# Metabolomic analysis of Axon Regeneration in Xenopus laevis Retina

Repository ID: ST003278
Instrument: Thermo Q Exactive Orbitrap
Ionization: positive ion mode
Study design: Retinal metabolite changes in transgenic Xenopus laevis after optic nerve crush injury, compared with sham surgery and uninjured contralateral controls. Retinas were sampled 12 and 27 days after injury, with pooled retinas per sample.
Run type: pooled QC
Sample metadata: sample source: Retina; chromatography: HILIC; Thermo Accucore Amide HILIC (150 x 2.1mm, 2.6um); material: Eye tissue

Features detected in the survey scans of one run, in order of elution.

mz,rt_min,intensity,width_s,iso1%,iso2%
119.0854,2.80,1.4e5,5,-,-
122.0964,2.80,1.4e5,5,-,-
90.9770,2.80,1.4e5,7,-,-
146.9800,2.80,1.4e5,7,-,-
204.1742,2.80,1.4e5,6,-,-
543.2473,2.80,1.4e5,6,-,-
156.0418,2.80,1.3e5,6,-,-
214.2524,2.80,1.3e5,6,-,-
183.1853,2.80,1.3e5,4,-,-
190.1587,2.80,1.3e5,6,-,-
788.5207,2.80,1.3e5,6,-,-
283.1743,2.80,1.3e5,6,-,-
327.1330,2.80,1.3e5,5,-,-
362.3042,2.80,1.3e5,7,-,-
333.1875,2.80,1.3e5,6,-,-
178.1587,2.80,1.3e5,6,-,-
207.1852,2.80,1.3e5,6,-,-
814.5360,2.80,1.3e5,5,-,-
123.0553,2.80,1.3e5,8,-,-
719.3515,2.80,1.3e5,5,-,-
378.2414,2.80,1.2e5,6,-,-
356.2785,2.80,1.2e5,6,-,-
541.2606,2.80,1.2e5,7,-,-
351.2001,2.80,1.2e5,6,-,-
91.0536,2.80,1.2e5,6,-,-
389.2998,2.80,1.1e5,6,-,-
322.2944,2.80,1.1e5,8,-,-
336.3100,2.80,1.1e5,6,-,-
192.1744,2.80,1.1e5,5,-,-
483.1642,2.80,1.1e5,5,-,-
209.2007,2.80,1.1e5,5,-,-
206.1018,2.80,1.1e5,10,-,-
336.2733,2.80,1.1e5,6,-,-
144.1380,2.80,1.0e5,9,-,-
328.3200,2.80,9.9e4,6,-,-
708.5093,2.80,9.9e4,5,-,-
155.0690,2.80,9.6e4,8,-,-
434.2657,2.80,9.6e4,6,-,-
242.2472,2.80,9.5e4,7,-,-
420.3306,2.80,9.4e4,5,-,-
213.1382,2.80,9.3e4,5,-,-
143.1176,2.80,9.2e4,6,-,-
512.4144,2.80,9.2e4,7,-,-
138.0911,2.80,9.1e4,6,-,-
134.0962,2.80,9.0e4,9,-,-
99.0556,2.80,8.9e4,5,-,-
468.3883,2.80,8.8e4,6,-,-
129.1021,2.80,8.8e4,5,-,-
244.2266,2.80,8.7e4,4,-,-
526.4302,2.80,8.6e4,5,-,-
750.5419,2.80,8.6e4,6,-,-
810.5038,2.80,8.5e4,7,-,-
270.1844,2.80,8.4e4,7,-,-
84.0812,2.80,8.4e4,6,-,-
511.0841,2.80,8.3e4,8,-,-
738.5044,2.80,8.1e4,7,-,-
75.0940,2.80,8.0e4,7,-,-
268.1690,2.80,7.7e4,5,-,-
327.2997,2.80,7.5e4,8,-,-
430.2425,2.80,7.5e4,6,-,-
244.1902,2.80,7.4e4,6,-,-
274.2734,2.80,7.3e4,7,-,-
69.0453,2.91,9.5e5,8,-,-
102.0552,2.91,8.9e5,4,-,-
146.1172,2.91,8.7e5,5,-,-
236.1499,2.91,6.7e5,12,13,-
88.1125,2.91,6.0e5,4,-,-
180.0585,2.91,6.0e5,12,-,-
79.9902,2.91,3.6e5,8,-,-
159.0274,2.91,3.3e5,5,-,-
217.1041,2.91,2.9e5,6,-,-
193.1330,2.91,2.5e5,26,-,-
167.1539,2.91,2.5e5,6,-,-
414.3353,2.91,2.3e5,7,-,-
305.1561,2.91,2.2e5,5,-,-
200.2368,2.91,2.1e5,6,-,-
312.2888,2.91,1.9e5,5,-,-
195.0984,2.91,1.5e5,6,-,-
103.0949,2.91,1.3e5,4,-,-
183.1003,2.91,1.3e5,4,-,-
303.1194,2.91,1.2e5,4,-,-
284.3181,2.91,1.1e5,14,-,-
351.1999,2.91,1.1e5,13,-,-
203.1749,2.91,9.8e4,4,-,-
354.1476,2.91,9.5e4,3,-,-
354.4083,2.91,8.9e4,9,-,-
277.1042,2.91,8.8e4,3,-,-
497.2346,2.91,8.2e4,4,-,-
178.1586,2.91,8.2e4,5,-,-
218.1898,2.91,8.2e4,7,-,-
337.2456,2.91,7.6e4,3,-,-
340.3201,2.91,7.2e4,5,-,-
553.3120,2.91,7.0e4,3,-,-
124.0868,2.92,8.7e5,17,-,-
272.2575,2.92,7.5e5,12,11,-
233.2006,2.92,5.9e5,6,17,-
133.0757,2.92,5.5e5,20,-,-
368.4238,2.92,4.4e5,17,29,-
326.3771,2.92,3.7e5,6,-,-
620.4350,2.92,3.6e5,12,32,-
576.4087,2.92,3.5e5,25,30,-
312.3614,2.92,3.2e5,12,-,-
196.2054,2.92,3.1e5,13,-,-
282.3147,2.92,3.1e5,6,23,-
212.1429,2.92,2.8e5,5,-,-
138.0425,2.92,2.5e5,19,-,-
242.2835,2.92,2.5e5,12,-,-
664.4609,2.92,2.2e5,20,-,-
330.1988,2.92,1.6e5,6,-,-
314.3406,2.92,1.6e5,9,-,-
409.1822,2.92,1.4e5,9,-,-
91.0544,2.92,1.3e5,6,-,-
342.3356,2.92,1.2e5,13,-,-
169.1695,2.92,1.2e5,24,-,-
272.2939,2.92,1.1e5,8,-,-
226.1584,2.92,1.1e5,7,-,-
376.3561,2.92,8.9e4,19,-,-
160.1328,2.92,7.7e4,7,-,-
190.1585,2.92,7.3e4,6,-,-
790.5359,2.94,9.3e5,9,53,-
388.2528,2.94,9.0e5,12,20,-
764.5202,2.94,8.8e5,12,46,-
228.2315,2.94,8.6e5,16,21,-
228.2679,2.94,8.3e5,18,-,-
286.3095,2.94,7.9e5,7,22,-
271.2734,2.94,7.5e5,30,-,-
288.2887,2.94,6.9e5,6,19,-
282.1903,2.94,6.8e5,5,-,-
240.1797,2.94,6.7e5,17,-,-
352.1812,2.94,6.6e5,16,20,-
346.3093,2.94,6.3e5,6,23,-
258.2783,2.94,6.0e5,17,-,-
432.2789,2.94,5.9e5,16,24,-
84.0577,2.94,5.5e5,5,-,-
182.1898,2.94,5.5e5,18,20,-
599.3881,2.94,5.2e5,16,34,-
476.3050,2.94,4.5e5,18,24,-
349.2125,2.94,4.4e5,19,-,-
460.2677,2.94,4.4e5,17,-,-
348.3249,2.94,4.3e5,6,28,22
402.3565,2.94,3.8e5,10,20,-
208.1173,2.94,3.7e5,18,-,-
230.2471,2.94,3.5e5,18,-,-
864.5508,2.94,3.3e5,17,72,-
532.3826,2.94,3.3e5,18,39,-
520.3311,2.94,2.9e5,10,32,-
328.2319,2.94,2.8e5,12,-,-
488.3565,2.94,2.8e5,17,33,-
270.3146,2.94,2.7e5,17,-,-
366.2910,2.94,2.7e5,7,-,-
372.2580,2.94,2.7e5,13,21,37
866.5672,2.94,2.6e5,20,-,-
318.2781,2.94,2.5e5,10,-,-
340.3927,2.94,2.4e5,6,-,-
564.3573,2.94,2.4e5,8,-,-
388.2405,2.94,2.4e5,7,-,-
227.1536,2.94,2.3e5,5,-,-
452.2663,2.94,2.3e5,6,-,-
244.2628,2.94,2.3e5,9,-,-
430.3878,2.94,2.2e5,6,-,-
316.3200,2.94,2.2e5,30,32,-
239.1481,2.94,2.1e5,10,-,-
416.2840,2.94,2.1e5,5,-,-
111.0553,2.94,2.1e5,12,-,-
708.4871,2.94,2.1e5,6,39,-
338.2598,2.94,2.0e5,5,-,-
300.2887,2.94,2.0e5,6,-,-
270.2783,2.94,2.0e5,7,-,-
768.5517,2.94,1.9e5,4,-,-
767.5394,2.94,1.9e5,10,-,-
444.3305,2.94,1.8e5,18,-,-
566.3435,2.94,1.7e5,9,-,-
635.3649,2.94,1.7e5,12,52,-
210.1345,2.94,1.7e5,8,-,-
432.2367,2.94,1.6e5,17,-,-
608.3832,2.94,1.5e5,6,-,-
296.2422,2.94,1.5e5,20,-,-
252.1434,2.94,1.5e5,12,-,-
738.5044,2.94,1.5e5,12,-,-
388.3924,2.94,1.4e5,7,-,-
654.3956,2.94,1.3e5,5,53,-
522.3176,2.94,1.3e5,10,-,-
400.3044,2.94,1.3e5,10,-,-
750.5414,2.94,1.3e5,6,39,-
374.3405,2.94,1.3e5,10,-,-
310.2213,2.94,1.3e5,6,-,-
453.2081,2.94,1.3e5,4,-,-
786.5040,2.94,1.3e5,6,-,-
752.5129,2.94,1.3e5,12,-,-
698.4220,2.94,1.2e5,12,-,-
179.0633,2.94,1.2e5,16,-,-
368.3511,2.94,1.1e5,6,-,-
71.0820,2.94,1.1e5,6,-,-
478.2914,2.94,1.1e5,17,-,-
374.3252,2.94,1.0e5,9,-,-
362.3042,2.94,1.0e5,21,-,-
810.5038,2.94,1.0e5,18,-,-
274.2732,2.94,9.9e4,7,-,-
568.3393,2.94,9.5e4,18,-,-
564.8881,2.94,9.4e4,13,-,-
302.1099,2.94,9.3e4,6,-,-
138.0910,2.94,9.3e4,7,-,-
190.1068,2.94,9.1e4,16,-,-
578.9036,2.94,8.8e4,17,-,-
708.5092,2.94,8.8e4,14,-,-
214.2523,2.94,8.7e4,14,-,-
315.3077,2.94,8.7e4,29,-,-
784.4879,2.94,8.4e4,21,-,-
203.1385,2.94,8.0e4,6,-,-
452.3202,2.94,7.8e4,9,-,-
356.2784,2.94,7.6e4,9,-,-
482.4038,2.94,7.2e4,9,-,-
792.5518,2.96,8.8e5,17,53,16
299.3047,2.96,7.8e5,25,19,-
195.1222,2.96,5.7e5,19,-,-
428.3721,2.96,3.0e5,9,-,-
325.1534,2.96,2.7e5,17,-,-
115.1229,2.96,2.6e5,17,-,-
748.5251,2.96,2.4e5,15,33,-
766.5369,2.96,2.3e5,17,-,-
788.5203,2.96,1.8e5,14,48,-
610.3695,2.96,1.7e5,17,-,-
762.5043,2.96,1.7e5,9,38,-
774.5408,2.96,1.6e5,10,69,-
389.2997,2.96,1.5e5,9,-,-
344.2420,2.96,1.4e5,8,-,-
789.3976,2.96,1.3e5,10,-,-
334.2860,2.96,1.3e5,24,-,-
173.1069,2.96,1.2e5,50,-,-
92.9455,2.96,9.5e4,5,-,-
813.5230,2.96,9.2e4,8,-,-
281.0993,2.96,7.2e4,12,-,-
268.1689,2.96,7.1e4,7,-,-
100.0871,2.98,7.6e5,19,-,-
149.0818,2.98,1.6e5,7,-,-
96.0576,2.98,9.1e4,6,-,-
96.0639,2.99,6.3e5,54,-,-
82.0485,2.99,6.2e5,17,13,-
301.2041,2.99,1.4e5,25,-,-
139.0691,2.99,1.2e5,114,-,-
74.0957,2.99,1.0e5,10,-,-
110.0713,2.99,9.9e4,26,-,-
336.3096,2.99,9.0e4,30,-,-
789.4175,2.99,9.0e4,9,-,-
528.3280,3.01,1.4e5,17,-,-
89.3934,3.01,1.0e5,10,-,-
350.2050,3.01,9.7e4,9,-,-
776.5566,3.01,8.3e4,23,-,-
198.0971,3.03,3.5e5,31,-,-
250.1039,3.03,2.5e5,16,-,-
369.3827,3.03,2.0e5,16,-,-
514.3144,3.03,1.2e5,16,-,-
421.3160,3.03,1.1e5,15,-,-
332.2703,3.03,1.1e5,20,-,-
190.0857,3.03,9.7e4,12,-,-
278.2317,3.03,8.0e4,16,-,-
739.5074,3.03,7.0e4,9,-,-
812.5197,3.05,1.1e5,20,-,-
83.0736,3.05,7.2e4,7,-,-
420.3304,3.06,1.3e5,41,-,-
734.5565,3.08,3.8e5,3,-,-
122.0810,3.08,1.9e5,19,-,-
84.2842,3.08,7.1e4,12,-,-
136.0502,3.10,3.5e5,122,-,-
83.0563,3.10,2.4e5,6,-,-
83.0697,3.10,1.1e5,15,-,-
105.0424,3.12,8.1e5,40,-,-
313.3202,3.12,6.4e5,20,22,-
314.3042,3.12,4.9e5,25,-,-
139.1226,3.12,4.8e5,30,-,-
69.0453,3.12,4.7e5,18,-,-
146.1171,3.12,3.9e5,5,-,-
378.1968,3.12,3.4e5,17,21,-
346.2212,3.12,3.3e5,19,21,-
155.1538,3.12,3.3e5,16,-,-
308.2420,3.12,2.9e5,50,-,-
268.2109,3.12,2.8e5,25,18,-
360.2368,3.12,1.8e5,17,-,-
285.3271,3.12,1.8e5,19,-,-
244.2263,3.12,1.8e5,13,-,-
196.2054,3.12,1.5e5,6,-,-
239.1480,3.12,1.5e5,6,-,-
277.0767,3.12,1.5e5,16,-,-
197.1642,3.12,1.4e5,14,-,-
229.2713,3.12,1.2e5,18,-,-
97.7287,3.12,1.1e5,10,-,-
199.1800,3.12,1.1e5,17,-,-
198.1272,3.12,1.0e5,22,-,-
462.3482,3.12,9.2e4,24,-,-
226.1277,3.12,9.0e4,8,-,-
259.2817,3.12,8.9e4,20,-,-
495.0888,3.12,8.6e4,15,-,-
228.1012,3.12,7.8e4,16,-,-
852.5508,3.13,8.7e5,13,49,-
854.5670,3.13,8.3e5,15,-,-
906.5976,3.13,6.4e5,14,61,-
856.5832,3.13,4.6e5,13,51,-
285.2891,3.13,4.5e5,25,23,-
908.6139,3.13,4.0e5,13,54,22
828.5511,3.13,2.6e5,14,-,-
97.6174,3.13,2.5e5,14,-,-
243.1484,3.13,2.3e5,18,-,-
194.1534,3.13,1.8e5,13,-,-
101.1075,3.13,1.6e5,5,-,-
867.5700,3.13,1.6e5,18,-,-
188.1639,3.13,1.3e5,20,-,-
791.5754,3.13,1.2e5,12,-,-
92.5080,3.13,1.2e5,5,-,-
189.1380,3.13,1.1e5,12,-,-
457.2926,3.13,1.0e5,5,-,-
97.8413,3.13,8.9e4,15,-,-
322.2942,3.13,8.9e4,25,-,-
378.3023,3.13,8.3e4,17,-,-
295.0873,3.13,7.3e4,5,-,-
95.0621,3.13,7.0e4,4,-,-
209.1642,3.15,1.8e5,16,-,-
148.0964,3.15,1.4e5,96,-,-
142.1223,3.17,1.1e5,22,-,-
819.5700,3.17,7.5e4,16,-,-
92.8435,3.24,1.3e5,12,-,-
86.7269,3.24,1.0e5,5,-,-
786.5988,3.26,7.7e5,13,44,-
778.5357,3.26,6.2e5,12,46,-
89.6175,3.26,5.6e5,12,-,-
830.5671,3.26,4.7e5,14,54,-
855.5701,3.26,4.6e5,15,-,-
784.5844,3.26,4.0e5,14,54,-
792.5877,3.26,3.8e5,12,53,-
818.6033,3.26,3.5e5,17,50,-
186.1483,3.26,3.2e5,14,-,-
92.7321,3.26,2.9e5,13,-,-
214.1809,3.26,2.6e5,14,-,-
89.7290,3.26,2.5e5,10,-,-
89.6167,3.26,1.9e5,12,-,-
790.5717,3.26,1.8e5,13,-,-
554.2859,3.26,1.7e5,8,-,-
826.5354,3.26,1.5e5,13,54,-
89.3936,3.26,1.5e5,4,-,-
818.5670,3.26,1.4e5,13,-,-
829.5545,3.26,1.4e5,13,-,-
802.5355,3.26,1.4e5,10,-,-
883.6007,3.26,1.3e5,14,-,-
84.2843,3.26,1.3e5,9,-,-
81.5051,3.26,1.2e5,7,-,-
184.1690,3.26,1.2e5,26,-,-
229.1328,3.26,1.2e5,4,-,-
339.1998,3.26,1.1e5,16,-,-
92.5081,3.26,1.1e5,7,-,-
440.2662,3.26,1.1e5,18,-,-
92.7312,3.26,9.4e4,15,-,-
728.5200,3.26,8.7e4,8,-,-
772.5825,3.26,8.0e4,13,-,-
766.5721,3.26,7.7e4,13,-,-
371.3256,3.26,7.6e4,20,-,-
384.3459,3.26,7.3e4,8,-,-
794.5637,3.26,7.3e4,12,-,-
164.0562,3.26,7.0e4,17,-,-
734.5558,3.27,4.4e5,10,-,-
704.5202,3.27,3.5e5,10,-,-
198.1846,3.27,2.0e5,7,-,-
757.5552,3.27,2.0e5,12,-,-
763.5916,3.27,2.0e5,10,-,-
754.5358,3.27,2.0e5,14,53,-
744.5878,3.27,2.0e5,12,50,-
716.5564,3.27,1.8e5,5,-,-
794.6039,3.27,1.7e5,9,46,-
764.5564,3.27,1.5e5,14,53,-
820.5829,3.27,1.3e5,23,-,-
747.5710,3.27,1.0e5,12,-,-
822.5981,3.27,7.3e4,10,-,-
82.0421,3.31,1.1e5,95,-,-
136.0614,3.31,8.1e4,25,-,-
746.6035,3.34,9.7e5,10,49,11
706.5362,3.34,5.8e5,9,46,10
81.3937,3.34,3.8e5,12,-,-
718.5725,3.34,3.2e5,10,50,-
788.6153,3.34,2.9e5,12,54,-
84.6197,3.34,1.7e5,10,-,-
705.5237,3.34,1.4e5,5,-,-
84.5075,3.34,1.3e5,10,-,-
596.3986,3.34,1.0e5,12,-,-
744.5515,3.34,7.2e4,13,-,-
731.5392,3.36,5.7e5,14,-,-
84.5082,3.36,4.2e5,12,-,-
756.5516,3.36,3.9e5,15,-,-
249.2245,3.36,2.5e5,24,-,-
746.5678,3.36,2.0e5,13,-,-
83.0525,3.43,1.4e5,24,-,-
136.1117,3.45,4.6e5,30,-,-
180.1377,3.45,9.0e4,19,-,-
393.2846,3.45,8.6e4,14,-,-
191.1537,3.45,8.5e4,27,-,-
99.0555,3.45,8.2e4,59,-,-
304.2472,3.45,7.7e4,64,-,-
83.0405,3.47,7.3e4,4,-,-
640.4244,3.48,7.9e4,24,-,-
114.0661,3.50,5.2e5,12,-,-
211.1516,3.50,1.2e5,13,-,-
84.6197,3.50,8.8e4,12,-,-
124.0759,3.50,8.1e4,52,-,-
